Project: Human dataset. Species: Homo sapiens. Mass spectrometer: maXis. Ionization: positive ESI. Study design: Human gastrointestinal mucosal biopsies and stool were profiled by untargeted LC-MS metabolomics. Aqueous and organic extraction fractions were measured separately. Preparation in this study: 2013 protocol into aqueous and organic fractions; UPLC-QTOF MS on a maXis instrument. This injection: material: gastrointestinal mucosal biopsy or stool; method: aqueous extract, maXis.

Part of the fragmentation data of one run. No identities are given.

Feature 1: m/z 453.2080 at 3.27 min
* 116.065,11.1
* 129.102,16.8
* 136.076,13.4
* 143.121,9.4
* 146.058,9.0
* 159.119,10.1
* 163.093,7.9
* 179.116,11.2
* 201.126,11.0
* 212.139,8.1
* 215.140,11.0
* 226.110,9.9
* 282.164,11.9
* 453.210,100.0

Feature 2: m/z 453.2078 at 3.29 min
* 112.088,8.5
* 114.891,7.0
* 115.083,10.9
* 129.106,10.8
* 143.117,9.1
* 157.099,10.2
* 208.113,8.0
* 215.141,12.5
* 222.121,8.4
* 243.147,6.9
* 282.143,11.3
* 341.232,9.7
* 355.205,7.0
* 453.209,100.0

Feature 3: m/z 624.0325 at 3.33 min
* 331.956,2.3
* 351.959,2.1
* 393.970,3.6
* 413.977,2.2
* 415.974,2.9
* 455.988,3.6
* 475.992,3.4
* 477.990,5.1
* 540.006,13.9
* 558.018,5.3
* 622.030,100.0
* 624.032,2.7

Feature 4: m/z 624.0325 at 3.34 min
* 331.955,2.2
* 393.971,3.3
* 413.976,3.1
* 415.972,2.2
* 455.987,2.6
* 475.992,3.2
* 477.988,5.6
* 540.005,13.2
* 541.008,2.7
* 558.016,5.3
* 622.029,100.0
* 624.030,2.7

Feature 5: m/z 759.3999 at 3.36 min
* 141.101,46.2
* 169.097,92.5
* 240.137,32.7
* 253.120,26.5
* 268.164,58.0
* 311.171,55.2
* 311.209,36.7
* 339.203,78.6
* 350.170,77.4
* 382.248,65.0
* 410.239,100.0
* 411.243,33.5
* 421.206,29.5
* 759.401,49.2

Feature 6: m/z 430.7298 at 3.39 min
* 129.097,100.0
* 133.080,35.7
* 136.069,54.4
* 155.074,37.1
* 165.048,37.2
* 169.125,54.5
* 182.072,34.8
* 197.120,38.2
* 212.131,24.7
* 230.139,45.9
* 254.138,31.5
* 256.152,29.7
* 329.204,29.5
* 336.141,44.1

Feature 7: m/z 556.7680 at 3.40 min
* 127.080,38.9
* 129.095,100.0
* 136.068,54.3
* 155.080,65.9
* 167.071,40.6
* 199.102,57.2
* 201.060,41.6
* 227.090,68.5
* 230.138,58.9
* 245.104,44.7
* 254.137,62.3
* 268.114,42.6
* 329.208,50.7
* 343.212,39.7

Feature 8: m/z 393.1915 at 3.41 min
* 110.070,17.3
* 120.076,13.7
* 129.096,14.2
* 130.049,8.1
* 149.016,9.2
* 173.120,10.8
* 186.098,7.9
* 197.093,8.3
* 197.123,10.3
* 242.117,8.7
* 311.155,19.3
* 327.166,8.9
* 329.164,13.6
* 393.190,100.0

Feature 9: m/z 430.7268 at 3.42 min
* 129.095,100.0
* 136.070,50.8
* 155.073,55.6
* 165.046,30.0
* 169.126,77.4
* 182.072,46.0
* 183.140,27.3
* 197.118,57.5
* 230.140,57.5
* 256.152,37.0
* 311.190,31.6
* 329.204,38.5
* 336.138,56.3
* 353.201,37.4

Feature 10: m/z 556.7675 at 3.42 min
* 129.096,100.0
* 155.073,98.2
* 167.073,48.7
* 173.117,43.8
* 185.084,55.7
* 199.095,50.7
* 201.059,44.7
* 227.092,86.8
* 230.138,75.5
* 254.134,56.4
* 268.115,52.9
* 286.128,40.7
* 325.214,42.3
* 329.203,63.0

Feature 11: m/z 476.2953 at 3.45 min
* 110.068,7.0
* 120.076,4.6
* 129.098,4.0
* 131.067,5.5
* 133.083,100.0
* 134.084,4.4
* 175.090,6.2
* 177.108,52.4
* 178.113,5.7
* 221.134,10.4
* 239.145,7.2
* 415.242,7.0
* 459.266,21.6
* 460.269,3.9

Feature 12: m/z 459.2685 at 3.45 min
* 112.080,9.8
* 120.077,12.0
* 123.070,7.8
* 127.082,8.4
* 129.100,18.9
* 131.064,7.8
* 133.082,100.0
* 134.088,14.4
* 136.070,7.3
* 177.108,36.5
* 211.132,7.8
* 223.153,8.2
* 249.101,7.4
* 422.161,8.2

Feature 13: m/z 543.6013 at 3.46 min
* 127.048,35.1
* 129.100,52.5
* 145.054,19.4
* 147.108,25.7
* 185.088,54.5
* 201.118,25.0
* 213.082,85.9
* 226.150,100.0
* 227.152,24.8
* 251.096,19.7
* 284.117,70.9
* 286.131,29.5
* 471.313,38.6
* 497.213,41.8

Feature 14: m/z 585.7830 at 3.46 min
* 101.067,35.3
* 102.052,42.5
* 110.071,31.1
* 129.098,100.0
* 136.072,84.8
* 161.071,46.5
* 172.101,31.3
* 173.049,63.3
* 183.073,30.2
* 183.110,31.1
* 223.109,33.9
* 227.100,35.5
* 302.089,38.8
* 398.155,32.3

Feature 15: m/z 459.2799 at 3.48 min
* 110.070,6.9
* 117.091,6.0
* 120.083,20.2
* 129.102,22.1
* 133.085,100.0
* 134.090,19.9
* 138.092,5.9
* 175.094,6.3
* 175.115,5.6
* 177.111,18.5
* 221.135,8.5
* 254.153,5.7
* 331.170,6.2
* 436.205,5.6

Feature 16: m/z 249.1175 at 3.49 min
* 100.990,23.0
* 117.031,17.3
* 131.028,16.6
* 139.051,39.9
* 145.016,100.0
* 161.062,52.5
* 163.029,49.0
* 183.074,43.2
* 189.043,82.7
* 205.090,51.6
* 207.053,48.4
* 227.106,49.5
* 233.071,48.1
* 249.115,52.8

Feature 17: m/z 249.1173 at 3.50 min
* 100.992,37.2
* 139.052,58.7
* 143.005,22.4
* 145.016,100.0
* 161.065,71.3
* 163.027,69.8
* 181.037,25.6
* 183.076,44.9
* 189.044,85.0
* 205.090,22.3
* 207.055,85.3
* 227.105,45.0
* 233.069,94.3
* 249.119,34.9

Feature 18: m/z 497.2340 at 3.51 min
* 120.080,17.4
* 129.101,22.8
* 136.077,9.9
* 195.073,10.8
* 201.123,10.2
* 225.127,10.8
* 227.104,11.4
* 253.165,13.5
* 310.145,11.4
* 355.209,10.9
* 373.177,9.7
* 399.228,11.8
* 495.307,10.2
* 497.232,100.0

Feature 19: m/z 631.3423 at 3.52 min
* 129.104,16.6
* 155.082,34.0
* 156.085,6.7
* 169.136,25.3
* 187.109,7.7
* 197.129,55.6
* 198.135,9.8
* 284.126,7.9
* 296.194,15.0
* 336.154,100.0
* 337.159,16.1
* 532.265,6.5
* 629.332,13.4
* 631.347,22.7

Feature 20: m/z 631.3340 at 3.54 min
* 127.086,17.0
* 129.099,31.9
* 136.072,15.9
* 142.073,16.2
* 155.080,37.3
* 169.129,40.9
* 197.124,69.3
* 227.099,15.3
* 239.098,24.5
* 312.137,16.7
* 336.150,100.0
* 337.150,28.3
* 629.320,42.3
* 631.339,33.1

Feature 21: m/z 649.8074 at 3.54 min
* 110.071,18.1
* 120.062,21.4
* 129.101,50.9
* 136.072,28.3
* 156.007,16.7
* 186.089,31.3
* 213.077,16.4
* 231.096,23.8
* 237.120,100.0
* 265.114,55.6
* 266.114,16.6
* 327.199,18.4
* 391.157,17.7
* 405.206,19.5

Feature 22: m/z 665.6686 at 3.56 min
* 129.098,100.0
* 155.080,46.3
* 169.095,47.0
* 199.103,76.1
* 230.146,68.5
* 250.114,40.9
* 268.125,54.8
* 323.171,48.5
* 329.216,45.8
* 370.700,43.7
* 427.154,40.0
* 601.313,43.7
* 622.020,73.5
* 643.337,53.5

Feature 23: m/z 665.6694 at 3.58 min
* 129.100,100.0
* 155.078,66.3
* 173.125,30.2
* 199.104,40.9
* 201.067,45.2
* 227.101,68.9
* 230.147,67.2
* 268.123,37.8
* 323.167,33.6
* 329.212,56.8
* 343.228,29.2
* 378.196,40.5
* 427.156,54.8
* 622.024,30.8

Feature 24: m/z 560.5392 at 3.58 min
* 116.069,50.5
* 127.084,27.3
* 129.100,100.0
* 155.082,68.9
* 167.075,29.0
* 169.097,26.9
* 199.105,41.5
* 201.065,37.3
* 227.101,47.7
* 230.147,47.5
* 268.127,36.3
* 323.164,32.8
* 341.187,37.1
* 343.236,35.1

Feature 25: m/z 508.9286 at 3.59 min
* 102.056,55.2
* 120.078,27.0
* 129.099,89.6
* 130.051,26.0
* 131.077,35.0
* 136.075,100.0
* 152.064,25.8
* 155.075,35.4
* 183.077,26.0
* 203.136,35.4
* 231.096,43.2
* 237.121,26.3
* 243.131,40.3
* 336.155,26.5

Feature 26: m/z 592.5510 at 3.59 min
* 110.067,4.5
* 129.101,11.9
* 136.072,9.5
* 153.102,5.1
* 167.082,7.7
* 173.122,9.1
* 213.085,5.6
* 227.100,7.0
* 306.998,100.0
* 307.999,16.1
* 308.995,39.3
* 309.994,8.5
* 323.143,4.3
* 325.009,6.1

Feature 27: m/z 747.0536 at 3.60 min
* 127.083,42.6
* 129.101,100.0
* 171.071,35.3
* 213.120,32.2
* 230.148,98.4
* 245.133,31.4
* 286.013,30.6
* 313.152,39.2
* 343.229,67.8
* 366.132,31.2
* 415.726,49.3
* 493.260,31.2
* 493.273,35.1
* 585.296,32.0

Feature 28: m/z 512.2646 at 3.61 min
* 120.074,42.0
* 129.098,98.5
* 132.075,38.9
* 136.071,100.0
* 137.078,35.3
* 155.074,54.6
* 159.089,42.3
* 169.126,44.2
* 182.076,36.5
* 192.097,34.8
* 197.123,60.6
* 199.173,38.4
* 230.145,36.5
* 336.145,70.5

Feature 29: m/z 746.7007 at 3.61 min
* 102.050,34.9
* 106.047,27.0
* 129.098,100.0
* 136.068,33.7
* 141.097,25.6
* 173.066,31.0
* 183.114,27.9
* 213.092,31.0
* 217.075,30.6
* 226.114,39.1
* 230.144,56.2
* 270.177,35.4
* 343.221,41.6
* 662.361,27.4

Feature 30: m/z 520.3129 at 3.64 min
* 133.081,100.0
* 134.084,7.2
* 136.073,6.2
* 143.076,5.4
* 175.089,7.4
* 177.105,52.1
* 178.109,6.9
* 179.117,5.4
* 209.104,5.9
* 221.129,21.0
* 227.091,6.2
* 309.177,7.2
* 503.288,13.4
* 504.294,7.6

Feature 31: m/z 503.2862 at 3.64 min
* 129.098,24.7
* 133.080,100.0
* 136.066,9.5
* 141.098,8.6
* 157.090,9.8
* 173.122,11.5
* 177.105,38.4
* 178.112,8.8
* 185.157,17.7
* 188.063,10.5
* 205.086,9.6
* 221.134,10.9
* 285.008,8.5
* 297.135,10.4

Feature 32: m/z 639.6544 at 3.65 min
* 110.066,36.3
* 112.036,23.4
* 129.096,36.3
* 186.114,27.6
* 199.099,39.1
* 207.115,22.5
* 226.076,100.0
* 235.109,70.6
* 236.112,22.5
* 244.084,61.3
* 266.149,27.0
* 315.154,27.4
* 463.233,39.3
* 501.235,24.6

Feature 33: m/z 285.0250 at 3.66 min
* 92.050,13.1
* 108.046,100.0
* 109.048,6.0
* 130.018,14.6
* 132.016,4.8
* 156.013,72.8
* 157.016,7.3
* 158.008,2.4
* 184.077,2.6

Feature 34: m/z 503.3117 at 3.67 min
* 110.071,8.1
* 117.088,5.5
* 129.104,16.7
* 131.070,11.6
* 133.088,100.0
* 134.091,9.2
* 136.076,16.4
* 156.012,5.5
* 177.114,39.8
* 178.117,6.0
* 186.093,6.2
* 188.076,5.3
* 221.143,8.9
* 244.164,7.9

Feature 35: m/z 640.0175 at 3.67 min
* 110.070,60.8
* 129.104,46.8
* 173.129,29.6
* 184.078,37.3
* 199.106,44.8
* 207.126,52.4
* 226.085,72.1
* 235.120,56.0
* 244.097,100.0
* 248.154,31.1
* 315.168,46.3
* 414.220,35.4
* 450.258,30.7
* 463.262,68.8

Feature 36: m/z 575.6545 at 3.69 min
* 101.074,29.6
* 110.075,37.7
* 120.085,100.0
* 129.106,62.5
* 156.018,27.8
* 158.008,29.0
* 159.091,25.4
* 183.155,24.0
* 203.075,35.3
* 220.100,28.6
* 226.118,26.6
* 235.126,34.5
* 276.137,23.6
* 318.165,24.2

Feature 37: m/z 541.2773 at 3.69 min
* 110.078,36.7
* 120.083,74.9
* 129.106,96.7
* 136.080,29.5
* 141.104,28.4
* 171.150,28.0
* 173.133,29.9
* 183.155,32.1
* 189.120,23.6
* 195.079,25.5
* 199.149,22.9
* 226.125,24.9
* 539.286,36.3
* 541.281,100.0

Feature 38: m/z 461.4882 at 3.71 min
* 110.072,100.0
* 112.088,49.5
* 120.080,34.8
* 129.064,53.9
* 129.099,69.1
* 147.077,44.2
* 157.100,41.6
* 175.120,81.2
* 189.086,46.1
* 196.144,80.4
* 197.128,90.1
* 209.148,38.2
* 223.142,38.2
* 226.118,36.7

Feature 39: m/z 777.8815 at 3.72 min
* 129.101,54.2
* 143.115,25.3
* 159.075,33.6
* 187.072,35.8
* 189.082,29.7
* 227.065,100.0
* 244.092,23.5
* 245.078,37.7
* 258.106,52.1
* 288.122,43.6
* 316.116,58.0
* 369.147,26.0
* 387.147,33.3
* 429.194,31.1

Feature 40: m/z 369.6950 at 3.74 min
* 103.051,23.3
* 120.081,100.0
* 129.102,46.8
* 130.103,9.2
* 166.086,8.4
* 173.088,8.5
* 182.127,14.2
* 186.125,11.8
* 189.117,9.4
* 217.132,9.4
* 226.152,25.3
* 243.183,8.7
* 277.124,10.4
* 297.192,13.9

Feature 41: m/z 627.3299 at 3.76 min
* 110.070,24.1
* 129.102,56.8
* 136.075,23.1
* 169.137,35.4
* 171.106,39.1
* 181.099,24.9
* 182.076,26.4
* 187.144,25.2
* 268.173,22.9
* 313.125,32.8
* 318.139,28.9
* 354.177,30.2
* 460.262,24.1
* 624.033,100.0

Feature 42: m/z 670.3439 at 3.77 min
* 129.101,98.3
* 155.079,62.8
* 169.097,61.0
* 199.106,57.7
* 201.067,54.0
* 227.102,80.2
* 230.151,89.5
* 323.170,49.1
* 325.229,50.8
* 343.234,50.9
* 378.202,76.5
* 378.703,51.1
* 601.321,54.5
* 658.337,100.0

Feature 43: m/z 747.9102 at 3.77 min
* 110.069,26.7
* 129.102,15.1
* 166.061,49.3
* 203.137,15.6
* 209.139,24.9
* 220.107,21.5
* 223.154,14.9
* 237.133,100.0
* 240.137,15.0
* 350.217,30.5
* 351.220,16.3
* 380.188,14.2
* 451.265,26.7
* 747.911,17.1

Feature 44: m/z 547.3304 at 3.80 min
* 110.072,20.0
* 116.073,9.0
* 120.084,17.3
* 129.102,30.3
* 130.107,9.9
* 133.086,100.0
* 134.088,12.3
* 154.092,9.2
* 175.097,9.3
* 177.112,56.4
* 187.077,11.9
* 187.113,10.5
* 199.111,8.9
* 243.123,9.0

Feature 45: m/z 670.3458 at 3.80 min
* 129.102,100.0
* 155.082,35.7
* 199.107,28.0
* 201.125,37.8
* 230.153,43.7
* 268.129,28.7
* 312.159,27.8
* 323.173,37.3
* 343.238,44.1
* 378.196,41.4
* 434.214,35.9
* 466.234,29.5
* 601.316,37.5
* 658.334,37.8

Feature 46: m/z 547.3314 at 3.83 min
* 110.070,35.0
* 129.101,43.9
* 133.085,100.0
* 155.080,53.0
* 169.094,26.4
* 177.111,47.0
* 183.142,29.1
* 187.065,26.4
* 199.108,30.4
* 215.143,27.5
* 226.120,28.1
* 229.123,29.5
* 283.174,26.6
* 284.145,30.2

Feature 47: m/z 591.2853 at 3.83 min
* 104.054,33.2
* 110.069,80.7
* 120.081,30.9
* 129.102,32.2
* 132.102,42.8
* 203.138,50.6
* 209.103,44.7
* 209.138,36.7
* 212.104,100.0
* 238.118,49.2
* 308.172,93.9
* 351.203,30.9
* 467.192,52.5
* 522.261,33.2

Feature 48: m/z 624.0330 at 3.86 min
* 331.952,2.7
* 393.970,4.7
* 413.975,2.9
* 415.972,2.4
* 455.986,3.7
* 475.992,3.2
* 477.989,6.0
* 540.006,13.0
* 558.016,5.5
* 622.029,100.0
* 624.037,2.3

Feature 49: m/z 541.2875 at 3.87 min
* 110.071,39.6
* 120.080,25.4
* 129.103,36.1
* 136.074,36.9
* 141.102,34.3
* 156.076,100.0
* 169.096,53.2
* 173.094,20.5
* 183.151,27.7
* 211.148,24.4
* 215.134,16.0
* 270.147,14.5
* 298.141,32.3
* 423.236,36.5

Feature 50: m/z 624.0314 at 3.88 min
* 331.955,2.0
* 393.971,3.4
* 413.975,2.4
* 455.987,2.3
* 475.994,3.5
* 477.988,5.1
* 540.007,11.9
* 558.016,4.0
* 622.029,100.0
* 624.034,2.3

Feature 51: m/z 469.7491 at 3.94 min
* 110.071,100.0
* 120.079,82.1
* 121.081,29.3
* 129.103,64.7
* 141.099,30.8
* 169.096,26.4
* 176.104,27.4
* 199.104,34.6
* 209.100,31.0
* 226.120,31.4
* 262.135,31.4
* 280.141,63.7
* 308.172,32.5
* 336.152,27.2

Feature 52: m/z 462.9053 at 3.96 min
* 103.054,14.1
* 110.071,45.8
* 120.079,100.0
* 129.101,35.5
* 131.082,22.2
* 143.113,17.9
* 157.061,18.3
* 175.071,16.0
* 181.111,14.9
* 183.150,16.5
* 203.067,19.2
* 204.130,20.2
* 209.101,25.7
* 286.142,22.0

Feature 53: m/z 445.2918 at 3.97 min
* 110.069,26.5
* 120.079,26.2
* 129.102,100.0
* 136.073,41.2
* 159.075,57.5
* 183.149,31.9
* 185.165,25.2
* 197.127,26.9
* 199.185,26.9
* 211.141,48.5
* 228.170,24.9
* 272.161,28.0
* 292.165,59.9
* 367.234,29.0

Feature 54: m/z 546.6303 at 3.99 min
* 110.071,27.0
* 111.078,25.0
* 112.088,27.3
* 120.082,21.8
* 129.066,22.4
* 129.103,100.0
* 136.075,38.4
* 166.071,22.0
* 173.130,51.2
* 187.113,24.5
* 188.115,21.8
* 201.121,39.0
* 224.124,27.0
* 252.106,25.0

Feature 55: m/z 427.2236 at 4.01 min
* 104.054,26.4
* 110.069,21.5
* 111.095,18.4
* 120.080,26.4
* 129.101,100.0
* 146.063,18.1
* 150.057,44.9
* 155.084,22.7
* 157.134,19.2
* 170.056,19.9
* 173.091,25.9
* 195.106,22.2
* 242.174,17.8
* 257.209,39.0

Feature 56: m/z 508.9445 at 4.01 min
* 103.052,12.0
* 120.080,100.0
* 121.083,14.5
* 129.102,23.7
* 131.046,12.7
* 136.078,13.5
* 165.103,23.2
* 183.151,24.7
* 208.115,11.7
* 233.148,15.8
* 235.117,24.0
* 253.153,10.9
* 267.111,14.8
* 299.132,11.2

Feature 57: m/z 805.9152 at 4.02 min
* 129.100,25.2
* 143.117,19.7
* 157.133,100.0
* 158.136,20.8
* 201.119,21.7
* 227.110,18.3
* 240.103,25.2
* 243.113,19.7
* 257.168,39.5
* 293.151,25.0
* 413.194,17.8
* 459.235,19.2
* 560.282,18.3
* 642.840,17.7

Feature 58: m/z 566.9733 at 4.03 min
* 120.080,100.0
* 129.101,88.7
* 155.081,21.2
* 166.086,85.9
* 177.102,20.3
* 199.108,35.3
* 223.106,29.7
* 224.105,23.8
* 227.101,28.4
* 230.150,60.2
* 242.115,40.3
* 256.165,24.7
* 311.206,29.4
* 329.219,38.5

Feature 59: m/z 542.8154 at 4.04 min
* 129.102,43.2
* 169.095,17.4
* 171.110,28.8
* 183.152,24.3
* 197.129,21.4
* 199.107,17.5
* 213.123,30.5
* 228.172,17.9
* 241.118,100.0
* 243.136,22.1
* 330.202,22.4
* 340.184,33.9
* 341.194,19.1
* 427.216,17.6

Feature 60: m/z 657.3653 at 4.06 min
* 102.055,3.6
* 116.072,2.4
* 120.083,2.8
* 129.102,9.0
* 136.075,3.3
* 173.129,2.3
* 178.112,2.3
* 199.104,2.4
* 215.119,2.3
* 244.132,2.5
* 298.169,2.4
* 324.133,2.4
* 540.302,2.1
* 657.365,100.0

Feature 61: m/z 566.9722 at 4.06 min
* 120.080,86.1
* 129.102,100.0
* 155.081,22.7
* 166.086,51.6
* 223.107,36.1
* 227.099,27.4
* 230.152,48.0
* 256.167,24.3
* 311.203,31.7
* 326.177,26.2
* 327.204,27.1
* 329.215,36.7
* 335.141,27.1
* 355.200,25.0

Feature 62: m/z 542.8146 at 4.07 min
* 120.082,43.6
* 129.102,100.0
* 136.069,32.0
* 171.114,44.8
* 183.109,39.2
* 197.128,55.7
* 199.108,41.9
* 213.122,34.2
* 225.119,36.5
* 241.119,92.1
* 255.141,32.8
* 330.194,41.6
* 341.182,38.9
* 539.356,34.2

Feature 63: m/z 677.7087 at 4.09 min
* 110.070,24.7
* 112.040,41.0
* 166.061,17.4
* 199.108,18.7
* 207.123,29.9
* 226.082,100.0
* 235.119,62.5
* 244.093,57.5
* 266.161,23.5
* 315.166,25.8
* 343.161,19.3
* 519.801,32.7
* 520.306,20.7
* 650.357,28.6

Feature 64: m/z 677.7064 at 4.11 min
* 110.071,21.9
* 112.039,25.7
* 129.102,15.0
* 166.062,19.4
* 207.125,25.1
* 226.084,100.0
* 235.120,69.3
* 244.093,71.8
* 266.162,18.8
* 315.166,24.9
* 343.163,21.6
* 363.214,15.6
* 519.801,24.4
* 650.358,17.7

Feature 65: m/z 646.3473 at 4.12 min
* 120.080,35.4
* 129.104,64.6
* 175.107,24.0
* 199.181,100.0
* 200.183,24.8
* 203.076,24.3
* 227.177,77.7
* 231.061,32.5
* 276.168,22.4
* 288.080,27.7
* 299.209,23.8
* 375.102,35.0
* 503.304,34.4
* 519.250,24.6

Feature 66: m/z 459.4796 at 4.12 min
* 110.071,89.6
* 120.081,51.6
* 129.100,34.7
* 130.086,18.4
* 131.083,23.4
* 136.075,100.0
* 147.111,26.8
* 195.087,30.8
* 200.102,22.2
* 201.123,19.2
* 225.097,19.6
* 235.119,30.3
* 237.124,58.4
* 283.144,21.3

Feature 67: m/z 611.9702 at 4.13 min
* 110.071,34.4
* 120.083,43.1
* 129.100,36.4
* 159.111,39.7
* 166.057,28.6
* 183.148,73.8
* 187.110,26.5
* 211.144,100.0
* 237.121,61.7
* 265.120,29.9
* 284.160,32.6
* 310.212,76.8
* 397.248,37.4
* 425.271,35.8

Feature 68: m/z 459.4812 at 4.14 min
* 110.071,100.0
* 120.080,68.9
* 129.100,25.9
* 136.076,88.2
* 137.077,24.9
* 159.088,18.0
* 192.102,15.4
* 202.086,16.2
* 235.117,24.3
* 237.126,31.3
* 253.091,22.3
* 285.139,17.4
* 364.128,23.4
* 382.134,24.1

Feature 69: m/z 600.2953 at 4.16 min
* 110.070,29.7
* 120.080,29.7
* 129.101,100.0
* 143.115,42.0
* 173.124,42.4
* 185.093,31.6
* 186.116,29.7
* 213.090,31.1
* 226.148,28.5
* 236.112,25.0
* 285.139,26.1
* 365.151,38.8
* 461.254,28.9
* 571.323,31.3

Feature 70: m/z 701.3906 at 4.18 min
* 120.084,9.3
* 129.103,18.7
* 136.074,18.2
* 147.112,9.1
* 166.095,10.8
* 167.080,8.8
* 169.135,23.6
* 197.130,15.7
* 201.132,18.1
* 215.136,20.7
* 227.108,17.3
* 284.093,8.7
* 298.164,10.0
* 701.394,100.0

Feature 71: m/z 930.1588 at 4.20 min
* 129.101,43.3
* 169.132,62.5
* 187.145,64.7
* 197.129,94.8
* 215.138,100.0
* 298.172,41.5
* 310.213,90.6
* 390.234,25.5
* 634.302,24.7
* 820.756,63.1
* 821.087,62.5
* 821.431,33.3
* 821.752,31.7
* 930.151,43.8

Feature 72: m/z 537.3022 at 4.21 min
* 120.078,32.4
* 129.102,100.0
* 130.106,21.4
* 155.083,21.0
* 186.090,27.8
* 187.072,34.6
* 199.110,32.4
* 226.120,41.3
* 227.102,37.6
* 242.186,28.5
* 245.130,20.2
* 304.166,18.9
* 339.199,17.8
* 374.173,20.2

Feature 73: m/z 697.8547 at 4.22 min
* 120.077,16.7
* 129.100,47.2
* 147.109,17.5
* 169.130,100.0
* 170.132,20.6
* 187.140,64.3
* 197.124,95.4
* 200.135,16.8
* 215.134,55.1
* 218.145,31.9
* 227.099,16.3
* 298.169,20.8
* 310.207,40.6
* 390.222,16.9

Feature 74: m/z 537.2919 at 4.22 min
* 110.067,31.2
* 120.078,27.3
* 129.099,100.0
* 155.079,30.7
* 187.065,30.6
* 199.104,32.3
* 226.114,62.0
* 227.097,45.4
* 242.182,27.9
* 304.163,29.1
* 311.199,31.0
* 339.196,41.8
* 389.250,34.8
* 413.157,27.3

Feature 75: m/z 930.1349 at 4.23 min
* 120.075,30.0
* 129.099,100.0
* 166.083,66.0
* 169.129,57.5
* 187.138,46.8
* 197.120,51.0
* 198.119,44.6
* 215.137,43.6
* 216.128,28.1
* 227.094,41.4
* 310.207,42.1
* 311.212,32.5
* 315.190,31.4
* 515.217,27.2

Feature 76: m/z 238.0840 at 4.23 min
* 107.082,47.0
* 119.082,27.3
* 134.093,100.0
* 135.094,13.8
* 142.974,16.0
* 144.077,17.9
* 145.083,42.6
* 146.092,33.9
* 149.040,29.1
* 150.042,15.5
* 152.056,17.4
* 158.091,43.3
* 175.051,20.0
* 238.084,29.9

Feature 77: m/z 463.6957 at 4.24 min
* 110.068,22.3
* 120.077,28.5
* 121.084,12.2
* 136.074,23.9
* 207.108,22.5
* 217.129,100.0
* 218.130,18.7
* 219.128,26.0
* 235.108,19.0
* 237.117,21.9
* 245.123,17.5
* 246.126,12.6
* 332.157,17.9
* 366.185,10.8

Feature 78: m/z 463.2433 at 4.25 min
* 110.067,13.5
* 120.077,65.5
* 132.099,17.5
* 173.123,13.3
* 207.108,20.0
* 217.129,100.0
* 218.128,12.5
* 219.129,25.1
* 235.103,19.6
* 237.120,12.5
* 245.122,35.8
* 246.123,7.6
* 332.156,15.6
* 366.188,7.6

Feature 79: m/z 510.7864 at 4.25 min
* 104.049,34.4
* 110.066,46.6
* 113.067,49.4
* 129.098,100.0
* 136.072,44.9
* 159.073,48.4
* 176.099,45.8
* 183.145,50.4
* 211.141,87.4
* 222.089,47.2
* 267.111,53.2
* 272.151,62.6
* 324.222,37.9
* 482.283,37.4

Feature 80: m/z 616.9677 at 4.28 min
* 110.071,51.7
* 116.071,42.6
* 120.079,49.7
* 129.102,74.2
* 136.076,59.0
* 207.128,36.3
* 225.098,27.2
* 235.118,80.9
* 237.123,100.0
* 257.141,33.7
* 265.117,32.5
* 285.143,29.4
* 540.000,33.1
* 604.319,28.4

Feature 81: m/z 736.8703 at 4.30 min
* 120.081,40.5
* 129.102,38.6
* 132.101,68.1
* 155.077,37.5
* 159.090,100.0
* 201.084,37.5
* 203.137,99.7
* 216.100,35.2
* 244.095,58.3
* 258.106,47.7
* 315.130,37.7
* 316.124,34.3
* 344.143,35.8
* 636.321,37.8

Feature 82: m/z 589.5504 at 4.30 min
* 120.080,20.2
* 129.102,41.8
* 136.075,100.0
* 159.114,32.6
* 186.123,10.5
* 199.104,10.0
* 201.128,11.9
* 209.095,12.3
* 212.102,15.5
* 223.108,17.0
* 226.118,15.1
* 247.072,9.9
* 308.170,9.3
* 323.173,10.6

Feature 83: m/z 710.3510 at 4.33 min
* 110.071,36.7
* 120.080,57.5
* 129.100,54.1
* 131.119,40.8
* 148.061,83.4
* 170.049,25.3
* 201.125,23.7
* 204.080,26.9
* 214.157,30.1
* 225.123,36.3
* 240.097,22.0
* 242.151,68.3
* 249.108,100.0
* 370.206,34.2

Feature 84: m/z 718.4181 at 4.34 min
* 110.070,26.0
* 120.084,16.9
* 129.100,25.3
* 136.074,16.0
* 157.109,19.4
* 182.085,16.5
* 203.139,14.9
* 211.153,37.0
* 217.132,15.1
* 239.148,22.2
* 241.087,19.6
* 242.148,16.9
* 262.102,16.0
* 718.419,100.0

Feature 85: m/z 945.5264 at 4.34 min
* 129.103,10.4
* 141.100,17.7
* 169.097,44.7
* 240.137,11.9
* 253.116,25.4
* 268.164,11.0
* 350.170,100.0
* 351.173,42.0
* 421.202,18.8
* 650.376,10.2
* 650.871,13.7
* 735.928,12.2
* 770.950,11.9
* 945.528,10.8

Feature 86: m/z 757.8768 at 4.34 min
* 110.072,18.0
* 120.080,100.0
* 121.083,17.9
* 129.066,18.4
* 129.102,61.0
* 155.084,15.6
* 157.096,15.3
* 185.164,21.7
* 207.117,16.4
* 242.152,15.8
* 277.150,16.4
* 316.160,18.1
* 363.165,18.6
* 757.874,41.2

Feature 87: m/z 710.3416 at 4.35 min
* 120.079,37.2
* 129.100,36.2
* 131.115,53.7
* 148.060,39.7
* 201.118,22.1
* 204.078,31.9
* 225.121,38.4
* 231.092,25.0
* 232.066,22.9
* 240.096,21.2
* 242.144,64.2
* 244.090,33.6
* 249.104,100.0
* 327.151,20.1

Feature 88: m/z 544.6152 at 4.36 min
* 110.068,100.0
* 120.079,95.7
* 129.101,54.2
* 141.099,33.5
* 169.095,52.5
* 185.092,38.5
* 199.105,37.6
* 209.102,53.9
* 213.085,47.2
* 237.095,36.7
* 262.132,35.8
* 280.134,84.6
* 298.139,31.0
* 393.217,61.5

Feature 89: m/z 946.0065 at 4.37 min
* 141.099,16.8
* 169.094,32.7
* 226.116,9.7
* 256.124,11.9
* 327.124,10.0
* 350.166,100.0
* 351.174,19.3
* 421.205,10.8
* 422.220,11.3
* 557.804,10.0
* 593.803,10.1
* 626.298,10.3
* 650.365,11.1
* 650.858,11.6

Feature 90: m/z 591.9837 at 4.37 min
* 110.069,30.4
* 120.079,40.9
* 129.099,100.0
* 130.104,28.5
* 136.073,68.8
* 165.053,43.9
* 182.078,89.6
* 193.093,32.0
* 199.103,32.6
* 226.116,55.1
* 227.098,49.0
* 239.099,50.9
* 304.161,56.1
* 389.248,34.2

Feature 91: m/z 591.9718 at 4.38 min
* 120.076,33.3
* 129.097,100.0
* 136.070,65.8
* 165.050,30.5
* 182.074,60.8
* 193.089,36.8
* 199.100,42.1
* 226.111,39.4
* 227.095,52.1
* 239.094,33.4
* 304.154,31.5
* 311.194,22.3
* 349.143,20.6
* 389.240,31.0
